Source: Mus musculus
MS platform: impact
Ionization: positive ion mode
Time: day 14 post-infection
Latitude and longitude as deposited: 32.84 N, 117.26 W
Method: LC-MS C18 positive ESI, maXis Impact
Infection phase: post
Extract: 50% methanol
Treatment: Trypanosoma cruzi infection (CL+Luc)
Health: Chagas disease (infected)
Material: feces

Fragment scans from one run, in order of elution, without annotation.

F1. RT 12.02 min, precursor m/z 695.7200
data = [(117.0928, 9), (158.9673, 8), (216.9225, 7), (218.9187, 9), (226.9532, 31), (467.3052, 9), (467.8095, 6), (496.3295, 10), (584.8766, 6), (613.4013, 9), (678.4615, 6), (692.4571, 13), (692.7089, 36), (692.9633, 27), (693.2166, 20), (693.4543, 15), (693.9717, 6), (695.7191, 100)]

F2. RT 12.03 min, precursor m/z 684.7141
data = [(158.9655, 9), (175.1346, 7), (216.9240, 11), (226.9536, 18), (453.2929, 7), (467.3082, 8), (496.3295, 11), (670.4470, 11), (670.9520, 10), (671.1948, 8), (681.1931, 7), (681.4528, 39), (681.7007, 63), (681.9564, 61), (682.2023, 25), (682.4495, 14), (682.4800, 14), (684.7149, 100)]

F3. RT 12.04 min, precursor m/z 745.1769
data = [(380.2457, 7), (389.2491, 6), (409.2676, 8), (438.2826, 8), (447.2917, 6), (467.3068, 7), (467.8092, 6), (496.3264, 8), (505.3304, 7), (525.3510, 10), (525.8464, 6), (554.3704, 7), (679.4497, 6), (737.4968, 8), (742.9918, 8), (743.2491, 11), (743.5021, 11), (745.1765, 100)]

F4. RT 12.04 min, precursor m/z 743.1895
data = [(99.0851, 51), (117.0936, 54), (175.1377, 52), (186.1264, 51), (389.2527, 55), (409.2649, 58), (438.2881, 100), (447.2929, 77), (467.3080, 84), (496.3325, 62), (505.3262, 59), (525.3502, 65), (554.3696, 63), (563.3755, 74), (621.4079, 60), (679.4532, 76), (737.4983, 71), (739.9972, 54)]

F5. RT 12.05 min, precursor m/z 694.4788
data = [(158.9660, 23), (216.9242, 19), (226.9525, 58), (381.2343, 15), (410.2545, 21), (475.2969, 18), (497.3225, 15), (497.8212, 15), (525.3474, 21), (554.3757, 21), (563.3665, 14), (613.4138, 20), (642.9293, 14), (690.7944, 14), (691.4590, 30), (692.4584, 100), (692.7095, 67), (692.9619, 59)]

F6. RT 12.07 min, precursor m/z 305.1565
data = [(91.0578, 6), (212.2401, 8), (303.1420, 10), (305.1574, 100)]

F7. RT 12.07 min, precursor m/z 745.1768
data = [(117.0940, 8), (175.1355, 8), (380.2462, 6), (409.2650, 8), (438.2868, 7), (438.7893, 5), (447.2939, 6), (467.3100, 7), (467.8127, 7), (496.3299, 8), (525.3485, 8), (554.3716, 7), (679.4538, 5), (737.5001, 7), (743.0021, 7), (743.2522, 10), (743.5032, 8), (745.1775, 100)]

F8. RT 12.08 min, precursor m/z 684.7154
data = [(117.0951, 13), (216.9207, 11), (226.9513, 15), (402.2628, 8), (447.2864, 7), (467.3067, 8), (496.3290, 8), (547.3652, 8), (562.8770, 7), (670.4523, 10), (681.1255, 14), (681.4584, 29), (681.7068, 45), (681.9559, 43), (682.2072, 27), (682.4576, 17), (682.7101, 9), (684.7120, 100)]

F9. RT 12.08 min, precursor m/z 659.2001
data = [(90.9790, 8), (158.9657, 11), (216.9210, 22), (226.9503, 27), (395.2511, 12), (433.2855, 8), (438.2884, 9), (439.2833, 13), (445.2965, 8), (453.2946, 12), (547.3788, 9), (569.3665, 9), (583.3870, 9), (656.1943, 11), (657.4269, 9), (659.1956, 100)]

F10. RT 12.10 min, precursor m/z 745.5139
data = [(175.1347, 8), (233.1778, 8), (351.2272, 9), (389.2504, 7), (409.2670, 13), (438.2867, 16), (438.7906, 8), (447.2936, 8), (467.3105, 11), (496.3285, 17), (525.3518, 8), (563.3726, 8), (679.4546, 8), (737.4975, 12), (743.2510, 15), (743.4998, 14), (743.7561, 7), (745.5131, 100)]

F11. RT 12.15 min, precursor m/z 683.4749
data = [(158.9691, 24), (216.9244, 32), (226.9516, 21), (388.2446, 18), (438.2900, 22), (446.2895, 27), (460.3047, 26), (460.8073, 18), (487.3335, 18), (496.3307, 21), (505.3351, 19), (554.3828, 22), (583.3975, 24), (680.4587, 23), (681.1407, 17), (681.4593, 93), (681.7087, 100), (681.9608, 88)]

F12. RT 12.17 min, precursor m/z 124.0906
data = [(83.0649, 25), (106.0699, 5), (107.0700, 6), (121.0923, 8), (122.1003, 22), (124.0909, 100)]

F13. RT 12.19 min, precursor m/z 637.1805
data = [(90.9812, 12), (158.9676, 39), (226.9532, 100), (240.9205, 5), (322.8719, 5), (362.9281, 6), (390.8566, 10), (430.9135, 5), (525.3466, 8), (525.8544, 6), (554.3702, 7), (634.1851, 11), (634.4468, 6), (637.1885, 49)]
